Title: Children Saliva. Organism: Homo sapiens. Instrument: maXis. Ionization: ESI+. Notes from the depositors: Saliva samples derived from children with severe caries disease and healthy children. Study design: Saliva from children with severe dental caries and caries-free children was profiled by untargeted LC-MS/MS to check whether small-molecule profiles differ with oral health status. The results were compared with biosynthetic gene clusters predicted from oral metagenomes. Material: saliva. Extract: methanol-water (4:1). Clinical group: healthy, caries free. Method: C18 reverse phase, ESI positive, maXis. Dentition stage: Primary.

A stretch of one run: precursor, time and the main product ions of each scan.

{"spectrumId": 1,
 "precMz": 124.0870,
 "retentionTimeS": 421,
 "MZ": [124.0863, 115.9681],
 "intensity": [100, 8]}

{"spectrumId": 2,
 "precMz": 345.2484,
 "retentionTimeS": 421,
 "MZ": [120.9953, 97.0996, 291.2057, 89.0051, 303.2366, 343.2211, 157.0100, 213.1526, 317.2830, 121.9936, 223.2383, 296.9151, 102.9854, 343.2640, 214.8387, 113.0409, 303.8318, 187.0273, 336.3744],
 "intensity": [100, 42, 39, 21, 20, 20, 19, 17, 17, 16, 16, 16, 15, 15, 12, 8, 7, 6, 4]}

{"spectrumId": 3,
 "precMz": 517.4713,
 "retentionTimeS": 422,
 "MZ": [517.4734, 515.4505, 123.1152, 85.0633, 311.0421, 357.2835, 252.1921, 379.3326, 137.0584, 361.3253, 334.3133, 140.1428, 415.2288, 329.2101, 479.3361, 444.3741, 205.0870, 190.0499, 296.8069, 224.1575, 410.2388, 302.2546, 442.3443, 349.3366, 424.2724, 378.3449, 515.3262, 474.1552],
 "intensity": [100, 47, 18, 7, 7, 6, 5, 5, 5, 5, 5, 5, 5, 5, 5, 4, 4, 4, 4, 4, 4, 4, 4, 4, 4, 3, 3, 3]}

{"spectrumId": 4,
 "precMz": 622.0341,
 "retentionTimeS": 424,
 "MZ": [622.0285, 369.2368, 343.1957, 368.2530, 311.8001, 313.1815, 365.2514, 117.0902, 367.2505, 502.0942, 344.2481, 133.0852, 189.0454, 219.1722, 274.0639, 560.1713, 207.1117, 248.9160, 269.1666, 364.2478, 558.0261, 373.9677, 532.1016, 343.9720, 319.2296, 351.9555, 184.9662, 540.0080],
 "intensity": [100, 31, 19, 14, 9, 8, 8, 8, 8, 8, 8, 8, 8, 8, 8, 7, 7, 7, 7, 7, 7, 7, 7, 7, 7, 6, 6, 6]}

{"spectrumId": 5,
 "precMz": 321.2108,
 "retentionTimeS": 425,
 "MZ": [135.0102, 120.9956, 102.9867, 153.0247, 278.2440, 319.2271, 255.0751, 85.1004, 137.0134, 113.1294, 103.9850, 123.1246, 280.8811, 168.1179, 294.9368, 280.2568],
 "intensity": [100, 74, 54, 29, 24, 14, 11, 10, 10, 9, 9, 9, 8, 7, 7, 6]}

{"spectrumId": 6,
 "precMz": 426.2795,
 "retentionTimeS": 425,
 "MZ": [426.2777, 114.0953, 383.3253, 240.0760, 297.1472, 99.0794, 346.9688, 409.2649, 241.1954, 146.9713, 380.8012, 137.0982, 397.2784, 240.0426, 189.1646, 388.9840, 314.2099, 317.1465, 237.2222, 167.0674, 396.2959, 361.8228, 87.0432, 258.0883, 368.2026],
 "intensity": [100, 10, 7, 6, 6, 5, 5, 5, 5, 5, 5, 5, 5, 4, 4, 4, 4, 4, 4, 4, 4, 3, 3, 3, 3]}

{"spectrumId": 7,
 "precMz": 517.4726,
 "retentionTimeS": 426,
 "MZ": [517.4705, 515.4579, 123.1183, 442.3716, 444.3845, 376.3270, 303.0297, 175.1046, 332.3051, 418.3177, 261.2525, 110.0608, 388.3339, 499.8846, 515.2867, 192.1448, 197.1272, 221.1937, 262.1385, 448.3133, 206.1218, 478.2215, 250.1852, 324.2867, 303.3048, 335.2329, 446.4055, 159.0980],
 "intensity": [100, 86, 30, 20, 19, 15, 9, 7, 7, 6, 6, 6, 6, 6, 6, 6, 5, 5, 5, 5, 5, 5, 5, 5, 5, 5, 5, 5]}

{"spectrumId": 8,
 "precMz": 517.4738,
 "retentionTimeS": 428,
 "MZ": [517.4678, 515.4591, 442.3685, 444.3877, 123.1155, 166.0839, 443.3680, 290.2041, 379.3401, 376.3340, 124.1194, 515.5381, 378.3439, 260.2413, 221.1481, 331.9520, 301.1585, 334.9436, 207.0986, 366.8343, 110.0577, 120.9942, 151.1445, 426.3736, 472.3797, 499.4035, 149.1526, 262.2617],
 "intensity": [100, 78, 27, 20, 17, 9, 7, 7, 7, 6, 6, 5, 5, 5, 5, 5, 5, 5, 5, 5, 5, 5, 5, 5, 5, 5, 4, 4]}

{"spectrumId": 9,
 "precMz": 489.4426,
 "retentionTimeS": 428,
 "MZ": [489.4426, 487.3066, 416.3561, 469.3625, 163.0649, 470.3214, 303.1751, 391.2622, 435.2252, 388.3665, 465.7621, 305.0952, 361.1469, 429.3955, 417.3422, 449.1997, 487.2277, 398.3392, 320.0277, 453.2704, 451.1868, 183.0378, 252.8463, 418.3582, 257.2170, 322.3133, 487.4636, 209.0799],
 "intensity": [100, 28, 17, 9, 9, 9, 8, 8, 7, 7, 6, 6, 6, 6, 5, 5, 5, 5, 5, 5, 5, 5, 4, 4, 4, 4, 4, 3]}

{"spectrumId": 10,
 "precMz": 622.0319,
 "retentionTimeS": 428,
 "MZ": [622.0307, 353.2635, 266.9959, 455.9797, 337.0982, 117.0637, 101.0588, 184.0772, 562.9688, 539.9906, 177.0892, 117.0915, 380.2830, 471.1922, 393.9761, 414.9788, 421.0405, 263.1615, 451.3243, 473.9180, 397.9804, 405.2970, 163.1776, 605.4133, 204.9650, 331.9469, 425.2988, 476.0045],
 "intensity": [100, 11, 8, 7, 6, 6, 6, 6, 6, 6, 5, 5, 5, 5, 5, 5, 5, 5, 5, 5, 5, 5, 5, 5, 4, 4, 4, 4]}

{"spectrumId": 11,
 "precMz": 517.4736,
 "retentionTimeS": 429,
 "MZ": [517.4701, 515.4553, 444.3788, 123.1184, 442.3630, 378.3293, 479.1808, 238.2156, 208.0869, 271.1497, 355.2560, 207.0950, 184.0796, 441.3384, 429.3477, 239.1829, 358.2683, 445.3838, 457.2287, 106.0749, 228.1232, 321.1036, 209.1285, 298.1411, 111.1226, 299.0206, 277.2913, 187.0188],
 "intensity": [100, 33, 19, 17, 12, 9, 5, 4, 4, 4, 4, 3, 3, 3, 3, 3, 3, 3, 3, 3, 3, 3, 3, 3, 3, 3, 2, 2]}

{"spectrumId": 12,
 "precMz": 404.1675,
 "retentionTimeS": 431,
 "MZ": [404.1687, 388.1383, 389.1395, 372.1151, 361.1172, 347.3001, 123.1163, 115.0741, 402.1119, 383.2802, 117.0895, 304.1666, 157.0974, 247.1238, 345.0796, 245.2229, 402.3319, 389.2965, 369.2800, 239.2385, 367.8174, 390.1613],
 "intensity": [100, 10, 5, 5, 5, 4, 4, 3, 3, 3, 3, 3, 3, 3, 3, 3, 2, 2, 2, 2, 2, 2]}

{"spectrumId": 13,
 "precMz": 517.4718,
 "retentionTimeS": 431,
 "MZ": [517.4698, 515.4542, 444.3888, 123.1153, 442.3679, 445.3835, 124.1226, 376.3265, 307.0894, 455.2515, 514.4436, 204.1538, 515.3018, 319.0312, 357.2174, 198.1827, 191.1816, 362.3241, 179.1454, 333.1001, 378.3366, 478.9842, 168.0225, 457.1367, 252.1925, 211.0774, 331.2972, 279.3002],
 "intensity": [100, 51, 17, 17, 12, 7, 6, 5, 5, 4, 4, 4, 4, 4, 4, 3, 3, 3, 3, 3, 3, 3, 3, 3, 2, 2, 2, 2]}

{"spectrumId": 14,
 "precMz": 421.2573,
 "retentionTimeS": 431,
 "MZ": [421.2559, 407.2949, 140.0946, 97.1018, 304.2569, 384.3841, 184.0805, 378.9788, 235.0935, 419.3244, 284.1543, 405.3036, 381.1641, 180.0610, 306.2698, 403.3142, 385.3081, 189.1600, 256.1629, 413.4068, 342.1809, 215.0333, 342.2371],
 "intensity": [100, 12, 11, 11, 10, 9, 9, 8, 8, 8, 7, 7, 7, 7, 6, 6, 6, 5, 5, 5, 4, 3, 3]}

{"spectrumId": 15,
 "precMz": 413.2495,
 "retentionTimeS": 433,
 "MZ": [386.2372, 227.0508, 202.0542, 260.0250, 200.0188, 279.2387, 184.0708, 218.0428, 369.2334, 156.1334, 372.1860, 386.2954, 128.0506, 387.2349, 101.0597, 175.0745, 388.2413, 390.2636, 339.2611, 195.0648, 411.4884, 154.0341, 128.1062, 199.0180, 371.1825, 226.0731, 167.0682, 339.2027],
 "intensity": [100, 47, 33, 32, 26, 26, 25, 25, 25, 24, 24, 23, 22, 22, 21, 21, 21, 20, 19, 18, 17, 16, 16, 16, 16, 12, 6, 5]}

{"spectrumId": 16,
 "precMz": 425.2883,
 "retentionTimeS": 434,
 "MZ": [425.2873, 307.1957, 389.2780, 423.2797, 361.1849, 384.2252, 107.0840, 191.0730, 236.9672, 382.2386, 410.2926, 308.2006, 296.0615, 185.1862, 123.0125, 338.1716, 360.1566, 188.0104, 340.1937, 215.0732, 409.3298, 338.2029, 235.2034, 389.3335, 313.2041, 420.4799, 259.0454],
 "intensity": [100, 14, 13, 9, 5, 5, 5, 5, 5, 5, 5, 4, 4, 4, 4, 4, 4, 4, 4, 3, 3, 3, 2, 2, 2, 2, 1]}

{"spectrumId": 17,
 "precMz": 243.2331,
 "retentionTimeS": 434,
 "MZ": [243.2295, 186.1492, 159.1449, 177.1651, 131.1081, 205.1982, 75.0445, 117.0867, 121.0996],
 "intensity": [100, 9, 8, 7, 7, 6, 6, 5, 5]}

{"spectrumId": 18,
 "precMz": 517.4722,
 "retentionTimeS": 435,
 "MZ": [517.4700, 515.4560, 444.3840, 123.1183, 442.3677, 361.3204, 378.3440, 376.2844, 179.1291, 445.3945, 380.3542, 95.0834, 326.2755, 263.1840, 426.3792, 269.2490, 299.1269, 443.3797, 376.3215, 379.3394, 140.0664, 333.3082, 460.2550, 374.3952, 279.2330, 515.6758, 266.2063, 379.4378],
 "intensity": [100, 26, 25, 12, 9, 5, 4, 4, 3, 3, 2, 2, 2, 2, 2, 2, 2, 2, 2, 2, 2, 2, 2, 2, 2, 2, 2, 2]}

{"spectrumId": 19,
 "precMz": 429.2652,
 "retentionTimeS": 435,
 "MZ": [429.2659, 427.3127, 427.2716, 427.2422, 111.1140, 427.3559, 95.0820, 301.1514, 413.2564, 389.2731, 289.1757, 325.3286, 369.2042, 329.1837, 330.1889, 120.9918, 247.2436, 187.0408, 348.2953, 240.1465],
 "intensity": [100, 13, 11, 8, 8, 8, 7, 6, 6, 6, 5, 5, 5, 5, 5, 4, 4, 4, 4, 3]}

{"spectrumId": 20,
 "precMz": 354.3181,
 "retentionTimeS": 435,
 "MZ": [354.3163, 331.3031, 313.2938, 147.0853, 139.1424, 331.3671, 336.3255, 129.0730, 99.0641, 207.2124, 249.1459, 341.2632, 137.1304, 280.2595, 158.0808, 295.1907, 332.2834, 153.1656, 167.0692, 332.3019, 310.3191, 314.2857, 251.1138, 337.3070, 273.8225, 342.9950, 352.3597, 346.8979],
 "intensity": [100, 74, 28, 26, 25, 21, 20, 19, 19, 18, 18, 18, 18, 18, 17, 16, 16, 16, 15, 15, 14, 13, 12, 12, 11, 9, 8, 8]}

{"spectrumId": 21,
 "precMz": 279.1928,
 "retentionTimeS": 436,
 "MZ": [279.1908, 97.1002, 153.1611, 277.2176, 95.0951, 221.1479, 265.2536, 263.2276, 80.9493, 191.1773, 100.0716, 181.1564, 205.8831, 149.0237, 100.1126, 247.2505],
 "intensity": [100, 17, 15, 14, 14, 14, 14, 13, 13, 12, 11, 11, 10, 9, 7, 6]}

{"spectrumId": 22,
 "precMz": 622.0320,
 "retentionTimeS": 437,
 "MZ": [622.0292, 540.0037, 225.1439, 343.1927, 85.1004, 243.1070, 261.1434, 619.5366, 507.0932, 340.2483, 343.2587, 360.2293, 228.9091, 620.3445, 339.2843, 340.1988, 619.4370, 207.9241, 339.2433, 282.2727, 620.1178, 331.9521, 606.2933, 339.1989, 352.0047, 341.1853, 567.9247, 228.0039],
 "intensity": [100, 12, 9, 8, 7, 7, 7, 7, 6, 6, 6, 6, 6, 6, 5, 5, 5, 5, 5, 5, 5, 5, 5, 5, 5, 4, 4, 4]}

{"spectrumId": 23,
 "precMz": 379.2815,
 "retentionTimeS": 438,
 "MZ": [379.2858, 129.0876, 301.2552, 121.9938, 321.0901, 235.1276, 193.0522, 178.1001, 323.1113, 177.0568, 333.8559, 259.2047, 377.2749, 302.7339, 377.3539, 361.2313, 226.0636, 195.1396],
 "intensity": [100, 12, 9, 9, 9, 9, 8, 7, 7, 6, 6, 6, 6, 4, 2, 2, 2, 1]}

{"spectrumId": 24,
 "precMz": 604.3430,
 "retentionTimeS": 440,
 "MZ": [604.3393, 388.2255, 577.3276, 176.1397, 220.0466, 188.0774, 214.0368, 95.0841, 286.1792, 305.0364, 308.0591, 418.1363, 234.1727, 383.2096, 325.1672, 364.1402, 178.9944, 184.0690, 252.0761, 233.0400, 200.1406, 325.2725, 252.8848, 172.0793, 252.1885, 429.2599, 475.2537, 222.0588],
 "intensity": [100, 22, 14, 11, 11, 9, 9, 8, 8, 8, 8, 7, 7, 7, 7, 7, 7, 6, 6, 6, 6, 6, 6, 6, 6, 6, 6, 6]}

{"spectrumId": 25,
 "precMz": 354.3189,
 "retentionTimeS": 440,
 "MZ": [354.3197, 331.3010, 313.2928, 332.3049, 157.1353, 215.1830, 95.0854, 314.2939, 113.0823, 249.1842, 293.2596, 135.0815, 315.2927, 302.2970, 147.0844, 328.8334, 313.8581, 269.3065, 320.3053, 241.0995, 336.3179, 133.0999, 352.3532, 308.2127, 189.1589, 97.0464, 117.0199],
 "intensity": [100, 98, 44, 34, 21, 17, 16, 16, 15, 14, 14, 13, 13, 11, 11, 11, 9, 9, 9, 8, 8, 8, 8, 7, 6, 6, 3]}

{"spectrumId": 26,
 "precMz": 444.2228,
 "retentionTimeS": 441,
 "MZ": [276.0349, 139.1154, 201.0862, 187.0210, 427.3068, 99.1147, 401.1835, 166.9977, 336.1869, 337.2505, 401.0218, 159.0070, 296.1523, 165.1249, 385.2691, 168.9917, 425.3395, 275.1033, 442.3834, 257.2102, 405.0143, 244.8895, 429.0357, 213.8860, 400.2589, 428.3099, 365.2695, 346.8165],
 "intensity": [100, 58, 47, 45, 45, 42, 40, 40, 37, 35, 30, 29, 29, 29, 29, 28, 25, 24, 24, 24, 24, 24, 24, 23, 22, 22, 22, 21]}

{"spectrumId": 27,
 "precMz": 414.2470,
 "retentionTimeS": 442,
 "MZ": [414.2490, 151.0251, 184.0698, 288.1423, 264.2735, 167.0197, 187.0231, 135.0659, 226.2173, 244.2088, 184.0414, 336.0560, 107.0845, 265.2436, 412.2834, 159.0472, 171.0443, 278.2792, 395.2739, 214.0549, 343.3663, 327.9214, 387.2596, 394.2349, 396.3221],
 "intensity": [100, 41, 34, 23, 20, 18, 17, 16, 15, 15, 14, 14, 14, 14, 14, 14, 14, 14, 13, 12, 11, 8, 7, 6, 5]}

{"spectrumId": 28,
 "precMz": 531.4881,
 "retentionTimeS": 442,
 "MZ": [531.4889, 458.3933, 123.1189, 459.4048, 529.4720, 392.3507, 430.4785, 305.2472, 251.0681, 405.2605, 495.0495, 373.0433, 493.2961, 327.2148, 251.1379, 385.2708, 113.0582, 465.0444, 286.0500, 349.2919, 456.3805, 197.1261, 199.0153, 259.1247, 390.3411, 419.2805, 433.3658, 349.3466],
 "intensity": [100, 20, 7, 7, 6, 5, 4, 3, 3, 3, 3, 3, 3, 2, 2, 2, 2, 2, 2, 2, 2, 2, 2, 2, 2, 2, 2, 2]}

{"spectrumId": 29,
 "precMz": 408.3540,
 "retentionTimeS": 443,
 "MZ": [184.0728, 264.2711, 406.2814, 149.1313, 117.0889, 371.8939, 184.8943, 393.2008, 369.2679, 369.3927, 270.0367, 259.2334, 392.2580, 201.0861, 369.2321, 367.2420, 311.2696, 368.3983, 369.2061, 236.2392],
 "intensity": [100, 55, 24, 20, 19, 19, 16, 16, 15, 15, 14, 14, 13, 12, 12, 11, 10, 9, 7, 4]}

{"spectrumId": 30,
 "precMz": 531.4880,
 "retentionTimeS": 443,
 "MZ": [531.4888, 123.1168, 458.4005, 459.4021, 405.1100, 430.4045, 529.4733, 193.9470, 214.0152, 205.1671, 142.1175, 209.1180, 348.3303, 253.1355, 266.2104, 339.2912, 390.3234, 277.2549, 223.1237, 424.3424, 207.0974, 315.1772, 392.3652, 148.9376, 422.3770, 287.8187, 314.8385, 362.3258],
 "intensity": [100, 22, 20, 9, 4, 4, 4, 3, 3, 3, 3, 3, 3, 3, 3, 3, 3, 3, 3, 3, 2, 2, 2, 2, 2, 2, 2, 2]}
